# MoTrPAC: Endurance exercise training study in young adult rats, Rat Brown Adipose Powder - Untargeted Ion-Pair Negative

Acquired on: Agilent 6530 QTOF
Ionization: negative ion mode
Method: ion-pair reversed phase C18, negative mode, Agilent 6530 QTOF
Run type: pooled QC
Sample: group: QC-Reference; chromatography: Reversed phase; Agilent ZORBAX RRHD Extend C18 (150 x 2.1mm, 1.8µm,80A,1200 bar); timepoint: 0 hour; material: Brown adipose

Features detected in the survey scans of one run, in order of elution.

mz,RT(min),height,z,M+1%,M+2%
607.292,2.41,5.1e3,-,-,-
570.143,2.41,4.0e3,-,-,-
694.207,2.41,4.0e3,-,-,-
487.090,2.41,3.9e3,-,-,-
270.005,2.41,3.8e3,-,-,-
567.190,2.41,3.7e3,-,-,-
683.276,2.41,3.7e3,1,50,55
547.149,2.41,3.7e3,-,-,-
765.280,2.41,3.4e3,-,-,-
696.277,2.41,3.2e3,-,-,-
308.047,2.41,3.2e3,-,-,-
594.132,2.41,3.2e3,-,-,-
702.293,2.41,3.1e3,-,-,-
295.204,2.41,2.9e3,-,-,-
753.326,2.41,2.9e3,-,-,-
432.073,2.41,2.8e3,-,-,-
625.130,2.41,2.7e3,-,-,-
670.216,2.41,2.5e3,-,-,-
379.174,2.41,2.4e3,-,-,-
759.259,2.41,2.3e3,-,-,-
456.214,2.41,2.3e3,-,-,-
688.187,2.41,2.2e3,-,-,-
543.200,2.41,2.2e3,-,-,-
432.032,2.41,2.1e3,-,-,-
596.130,2.41,2.1e3,-,-,-
456.121,2.41,2.1e3,-,-,-
467.143,2.41,2.0e3,-,-,-
494.104,2.41,1.9e3,-,-,-
647.167,2.41,1.9e3,-,-,-
437.036,2.41,1.8e3,-,-,-
752.218,2.41,1.8e3,-,-,-
463.141,2.41,1.7e3,-,-,-
542.239,2.41,1.7e3,-,-,-
618.115,2.41,1.7e3,-,-,-
110.025,2.42,6.8e3,-,-,-
131.916,2.42,5.1e3,-,-,-
517.041,2.42,3.5e3,-,-,-
676.234,2.42,3.4e3,-,-,-
464.038,2.42,3.4e3,-,-,-
490.097,2.42,3.3e3,-,-,-
588.210,2.42,3.2e3,-,-,-
714.247,2.42,3.0e3,-,-,-
682.254,2.42,2.9e3,-,-,-
472.054,2.42,2.9e3,-,-,-
699.115,2.42,2.7e3,-,-,-
499.066,2.42,2.7e3,-,-,-
523.057,2.42,2.7e3,-,-,-
701.103,2.42,2.6e3,1,52,-
538.122,2.42,2.2e3,-,-,-
548.037,2.42,2.1e3,-,-,-
649.192,2.42,2.0e3,-,-,-
466.037,2.42,1.9e3,-,-,-
718.240,2.42,1.6e3,-,-,-
430.077,2.44,5.5e3,-,-,-
118.928,2.44,5.2e3,-,-,-
543.127,2.44,3.8e3,-,-,-
631.220,2.44,3.1e3,-,-,-
643.172,2.44,2.9e3,-,-,-
303.943,2.44,2.9e3,-,-,-
681.139,2.44,2.3e3,-,-,-
279.039,2.44,2.3e3,-,-,-
363.001,2.44,2.2e3,-,-,-
436.091,2.44,2.2e3,-,-,-
506.024,2.44,2.1e3,-,-,-
619.112,2.44,2.0e3,-,-,-
549.043,2.44,1.9e3,-,-,-
484.161,2.44,1.9e3,-,-,-
478.142,2.46,6.1e3,-,-,-
115.921,2.46,5.8e3,-,-,-
100.934,2.46,5.7e3,-,-,-
111.021,2.46,5.3e3,-,-,-
472.126,2.46,4.8e3,-,-,-
546.041,2.46,4.4e3,-,-,-
512.080,2.46,4.1e3,1,43,59
536.058,2.46,3.7e3,-,-,-
528.070,2.46,3.7e3,-,-,-
303.082,2.46,3.2e3,-,-,-
572.099,2.46,3.2e3,-,-,-
610.069,2.46,3.0e3,-,-,-
588.061,2.46,2.7e3,-,-,-
630.038,2.46,2.4e3,1,58,-
554.058,2.46,2.3e3,-,-,-
385.947,2.46,2.1e3,-,-,-
560.147,2.46,2.1e3,-,-,-
453.085,2.46,2.1e3,-,-,-
412.067,2.46,2.0e3,-,-,-
543.047,2.46,2.0e3,-,-,-
401.052,2.47,6.9e3,-,-,-
416.017,2.47,4.4e3,-,-,-
407.068,2.47,4.3e3,-,-,-
554.128,2.47,4.0e3,-,-,-
576.105,2.47,3.7e3,-,-,-
494.069,2.47,2.8e3,-,-,-
509.114,2.47,2.7e3,-,-,-
616.084,2.47,2.6e3,-,-,-
429.050,2.47,2.4e3,-,-,-
467.950,2.47,2.2e3,-,-,-
588.025,2.47,2.1e3,-,-,-
612.045,2.47,2.0e3,-,-,-
646.017,2.47,1.9e3,-,-,-
488.050,2.47,1.8e3,-,-,-
692.062,2.47,1.7e3,-,-,-
423.032,2.49,5.3e3,-,-,-
505.034,2.49,4.2e3,-,-,-
382.981,2.49,3.3e3,1,41,-
347.047,2.49,3.2e3,-,-,-
516.990,2.49,3.2e3,-,-,-
483.053,2.49,3.1e3,-,-,-
523.009,2.49,2.9e3,-,-,-
710.043,2.49,2.6e3,-,-,-
218.007,2.49,2.3e3,-,-,-
458.929,2.49,2.3e3,-,-,-
570.054,2.49,2.2e3,-,-,-
518.984,2.49,2.0e3,-,-,-
652.057,2.49,1.7e3,-,-,-
540.971,2.51,2.8e3,-,-,-
531.979,2.51,2.3e3,-,-,-
464.984,2.51,2.1e3,-,-,-
469.031,2.51,1.8e3,-,-,-
314.873,2.52,2.4e3,-,-,-
738.952,2.52,2.0e3,-,-,-
537.995,2.52,1.8e3,-,-,-
449.979,2.52,1.7e3,-,-,-
481.990,2.52,1.7e3,-,-,-
614.983,2.52,1.7e3,-,-,-
545.014,2.54,4.2e3,-,-,-
291.989,2.54,3.7e3,-,-,-
621.000,2.54,3.5e3,-,-,-
223.020,2.54,1.8e3,-,-,-
538.997,2.56,6.7e3,-,-,-
550.888,2.56,2.9e3,-,-,-
534.929,2.56,2.6e3,-,-,-
436.949,2.56,2.0e3,-,-,-
550.954,2.56,1.9e3,-,-,-
455.995,2.56,1.9e3,-,-,-
696.983,2.56,1.9e3,-,-,-
559.964,2.56,1.7e3,-,-,-
478.880,2.56,1.7e3,-,-,-
656.949,2.57,3.5e3,-,-,-
640.964,2.57,3.1e3,-,-,-
429.949,2.57,2.9e3,-,-,-
554.869,2.57,2.8e3,-,-,-
472.864,2.57,2.5e3,-,-,-
722.971,2.57,2.0e3,-,-,-
600.957,2.57,2.0e3,-,-,-
531.916,2.57,1.7e3,-,-,-
776.915,2.57,1.7e3,-,-,-
814.932,2.57,1.6e3,-,-,-
456.995,2.59,6.8e3,-,-,-
236.972,2.59,6.7e3,-,-,-
574.949,2.59,4.7e3,-,-,-
576.940,2.59,4.1e3,1,49,-
394.961,2.59,3.8e3,-,-,-
400.979,2.59,3.7e3,1,37,-
368.923,2.59,3.2e3,-,-,-
720.974,2.59,3.0e3,-,-,-
378.904,2.59,2.9e3,-,-,-
714.955,2.59,2.6e3,-,-,-
173.013,2.59,2.5e3,-,-,-
716.944,2.59,2.0e3,-,-,-
446.906,2.59,1.9e3,-,-,-
627.017,2.59,1.7e3,-,-,-
740.942,2.59,1.7e3,-,-,-
710.882,2.59,1.7e3,-,-,-
464.011,2.59,1.7e3,-,-,-
516.955,2.61,5.6e3,-,-,-
638.972,2.61,5.2e3,-,-,-
434.950,2.61,4.6e3,-,-,-
476.965,2.61,4.1e3,1,32,-
482.983,2.61,4.1e3,-,-,-
232.869,2.61,4.0e3,-,-,-
510.935,2.61,3.5e3,-,-,-
296.901,2.61,3.1e3,-,-,-
387.027,2.61,3.1e3,-,-,-
435.965,2.61,2.7e3,-,-,-
632.956,2.61,2.5e3,-,-,-
650.931,2.61,2.5e3,-,-,-
732.931,2.61,2.4e3,1,44,85
614.925,2.61,2.3e3,1,57,-
494.937,2.61,2.2e3,-,-,-
536.909,2.61,2.0e3,-,-,-
431.944,2.61,1.8e3,-,-,-
416.934,2.61,1.8e3,-,-,-
626.878,2.61,1.7e3,-,-,-
593.953,2.61,1.7e3,-,-,-
416.978,2.62,4.2e3,-,-,-
580.984,2.62,4.1e3,-,-,-
562.986,2.62,4.1e3,-,-,-
558.965,2.62,3.8e3,-,-,-
505.001,2.62,3.7e3,-,-,-
374.926,2.62,2.9e3,-,-,-
592.938,2.62,2.7e3,-,-,-
552.885,2.62,2.7e3,1,39,-
680.961,2.62,2.6e3,-,-,-
334.977,2.62,2.3e3,-,-,-
572.842,2.62,2.1e3,-,-,-
210.923,2.62,2.0e3,-,-,-
572.939,2.62,2.0e3,-,-,-
474.859,2.62,1.9e3,-,-,-
796.959,2.62,1.8e3,-,-,-
738.944,2.62,1.7e3,-,-,-
522.970,2.62,1.7e3,-,-,-
756.922,2.62,1.7e3,-,-,-
422.997,2.64,5.2e3,-,-,-
498.983,2.64,4.7e3,1,23,-
598.958,2.64,3.7e3,-,-,-
511.952,2.64,3.2e3,-,-,-
318.976,2.64,3.0e3,-,-,-
305.024,2.64,2.9e3,-,-,-
396.876,2.64,2.8e3,-,-,-
534.921,2.64,2.8e3,-,-,-
267.935,2.64,2.8e3,-,-,-
674.941,2.64,2.6e3,1,48,50
658.942,2.64,2.6e3,-,-,-
447.920,2.64,2.5e3,-,-,-
632.888,2.64,2.4e3,1,40,85
452.918,2.64,2.4e3,-,-,-
347.946,2.64,2.2e3,-,-,-
587.003,2.64,2.2e3,-,-,-
692.912,2.64,2.1e3,-,-,-
662.987,2.64,2.1e3,-,-,-
365.920,2.64,2.0e3,-,-,-
636.880,2.64,1.9e3,-,-,-
644.986,2.64,1.9e3,-,-,-
234.866,2.64,1.8e3,-,-,-
708.883,2.64,1.8e3,-,-,-
490.833,2.64,1.8e3,-,-,-
612.904,2.64,1.6e3,-,-,-
392.965,2.66,6.2e3,1,25,-
372.886,2.66,2.1e3,-,-,-
698.933,2.66,1.9e3,-,-,-
611.922,2.66,1.7e3,-,-,-
740.926,2.66,1.7e3,-,-,-
392.857,2.66,1.7e3,-,-,-
375.997,2.66,1.7e3,-,-,-
532.922,2.67,3.1e3,-,-,-
529.923,2.67,2.6e3,-,-,-
492.945,2.67,2.6e3,-,-,-
557.971,2.67,2.5e3,-,-,-
610.907,2.67,2.2e3,-,-,-
475.970,2.67,1.8e3,-,-,-
352.947,2.69,2.0e3,-,-,-
514.958,2.71,2.3e3,-,-,-
390.859,2.71,1.9e3,-,-,-
616.929,2.72,1.9e3,-,-,-
580.932,2.74,1.7e3,-,-,-
982.003,2.76,2.1e3,-,-,-
432.953,2.77,2.0e3,-,-,-
338.999,2.79,1.9e3,-,-,-
230.870,2.84,1.6e3,-,-,-
287.050,2.96,3.2e3,-,-,-
305.023,2.97,4.7e3,1,25,34
129.061,2.99,7.6e3,-,-,-
329.000,2.99,1.9e3,-,-,-
409.007,2.99,1.9e3,-,-,-
211.063,2.99,1.8e3,-,-,-
327.004,3.01,2.8e3,-,-,-
387.026,3.01,2.5e3,-,-,-
369.053,3.01,2.5e3,-,-,-
440.964,3.07,2.3e3,-,-,-
510.935,3.14,2.4e3,-,-,-
616.926,3.14,2.0e3,-,-,-
592.935,3.14,1.8e3,-,-,-
429.949,3.16,2.9e3,-,-,-
370.921,3.19,2.2e3,-,-,-
217.854,3.21,2.8e3,-,-,-
296.095,3.21,1.9e3,-,-,-
554.874,3.22,1.9e3,-,-,-
410.938,3.24,3.2e3,-,-,-
492.949,3.24,2.1e3,-,-,-
610.911,3.24,2.0e3,-,-,-
234.865,3.24,1.9e3,-,-,-
600.940,3.24,1.7e3,-,-,-
378.904,3.26,2.0e3,-,-,-
536.921,3.26,1.8e3,-,-,-
522.964,3.27,1.9e3,-,-,-
476.962,3.29,2.9e3,-,-,-
334.977,3.31,2.8e3,-,-,-
494.936,3.31,2.6e3,-,-,-
656.947,3.31,2.1e3,-,-,-
600.953,3.31,2.1e3,-,-,-
505.000,3.32,3.2e3,-,-,-
440.969,3.32,2.8e3,-,-,-
436.952,3.32,2.3e3,-,-,-
658.938,3.32,2.0e3,-,-,-
522.972,3.34,2.0e3,-,-,-
605.910,3.34,1.8e3,-,-,-
435.965,3.36,2.8e3,-,-,-
449.917,3.36,2.1e3,-,-,-
616.937,3.36,2.0e3,-,-,-
176.988,3.36,2.0e3,-,-,-
314.873,3.41,2.3e3,-,-,-
202.987,3.41,1.7e3,-,-,-
552.884,3.42,2.2e3,-,-,-
540.970,3.42,1.6e3,-,-,-
296.899,3.46,2.3e3,-,-,-
352.947,3.46,2.3e3,-,-,-
517.961,3.46,1.7e3,-,-,-
235.979,3.46,1.6e3,-,-,-
452.917,3.47,2.2e3,-,-,-
199.851,3.47,1.7e3,-,-,-
610.908,3.47,1.7e3,-,-,-
573.966,3.47,1.7e3,-,-,-
692.915,3.49,1.8e3,-,-,-
536.919,3.49,1.7e3,-,-,-
556.871,3.52,1.7e3,-,-,-
491.965,3.52,1.7e3,-,-,-
529.923,3.54,3.3e3,-,-,-
347.947,3.54,3.2e3,-,-,-
232.976,3.54,2.3e3,-,-,-
436.948,3.54,2.2e3,-,-,-
611.921,3.54,1.8e3,-,-,-
434.951,3.56,5.0e3,-,-,-
580.985,3.56,2.7e3,-,-,-
296.902,3.56,2.3e3,-,-,-
412.933,3.56,2.3e3,-,-,-
558.962,3.56,2.2e3,-,-,-
353.962,3.56,1.8e3,-,-,-
422.997,3.57,5.0e3,-,-,-
592.940,3.57,2.3e3,-,-,-
562.986,3.57,2.0e3,-,-,-
102.976,3.57,1.8e3,-,-,-
492.946,3.59,2.4e3,-,-,-
201.958,3.59,2.3e3,-,-,-
525.039,3.59,2.3e3,-,-,-
465.017,3.59,2.3e3,-,-,-
500.953,3.59,2.2e3,-,-,-
431.080,3.59,2.0e3,-,-,-
557.136,3.59,1.7e3,-,-,-
443.036,3.61,5.3e3,-,-,-
425.063,3.61,4.9e3,1,28,-
498.983,3.61,4.6e3,-,-,-
416.979,3.61,4.1e3,-,-,-
267.935,3.61,3.6e3,-,-,-
598.957,3.61,3.3e3,-,-,-
482.980,3.61,3.2e3,-,-,-
507.066,3.61,3.1e3,-,-,-
383.013,3.61,2.8e3,-,-,-
445.032,3.61,2.8e3,-,-,-
616.930,3.61,2.3e3,-,-,-
251.974,3.61,2.1e3,-,-,-
502.943,3.61,1.7e3,-,-,-
613.919,3.61,1.7e3,-,-,-
340.995,3.62,4.6e3,-,-,-
535.155,3.62,4.5e3,1,28,-
365.919,3.62,4.5e3,-,-,-
440.028,3.62,3.6e3,-,-,-
511.951,3.62,3.1e3,-,-,-
447.920,3.62,3.0e3,-,-,-
580.976,3.62,2.4e3,-,-,-
406.992,3.62,2.3e3,-,-,-
531.918,3.62,2.3e3,-,-,-
589.069,3.62,2.2e3,-,-,-
455.994,3.62,1.9e3,-,-,-
349.077,3.64,7.0e3,-,-,-
680.961,3.64,2.3e3,-,-,-
632.952,3.64,1.9e3,-,-,-
640.961,3.64,1.7e3,-,-,-
431.943,3.64,1.7e3,-,-,-
118.926,3.66,2.7e3,-,-,-
114.934,3.66,1.8e3,-,-,-
117.929,3.67,4.4e3,-,-,-
134.895,3.67,2.8e3,-,-,-
385.010,3.67,2.5e3,-,-,-
289.882,3.67,2.0e3,-,-,-
326.017,3.69,2.2e3,-,-,-
168.028,3.72,3.5e3,-,-,-
516.047,3.72,3.1e3,-,-,-
359.045,3.72,3.1e3,-,-,-
151.063,3.72,2.9e3,-,-,-
128.035,3.72,2.0e3,-,-,-
346.011,3.74,7.5e3,1,39,-
183.971,3.74,6.5e3,1,23,-
353.028,3.74,5.3e3,1,27,-
515.046,3.74,4.7e3,-,-,-
320.098,3.74,3.4e3,-,-,-
258.979,3.74,2.6e3,-,-,-
540.035,3.74,2.5e3,1,36,63
201.981,3.74,2.2e3,-,-,-
115.921,3.74,2.2e3,-,-,-
718.019,3.74,2.2e3,1,59,70
214.989,3.74,1.8e3,-,-,-
706.060,3.74,1.8e3,-,-,-
700.047,3.74,1.7e3,1,70,-
103.921,3.74,1.7e3,-,-,-
337.063,3.76,4.9e3,-,-,-
371.000,3.76,3.9e3,-,-,-
522.063,3.76,3.7e3,-,-,-
102.056,3.76,2.9e3,-,-,-
215.961,3.76,2.6e3,-,-,-
500.081,3.76,2.6e3,-,-,-
538.031,3.76,2.3e3,-,-,-
534.018,3.76,2.1e3,-,-,-
723.031,3.76,2.1e3,-,-,-
414.127,3.77,5.5e3,1,23,-
261.987,3.77,2.7e3,-,-,-
537.028,3.77,2.4e3,-,-,-
372.997,3.77,2.4e3,-,-,-
707.064,3.77,1.7e3,1,38,-
448.944,3.77,1.7e3,-,-,-
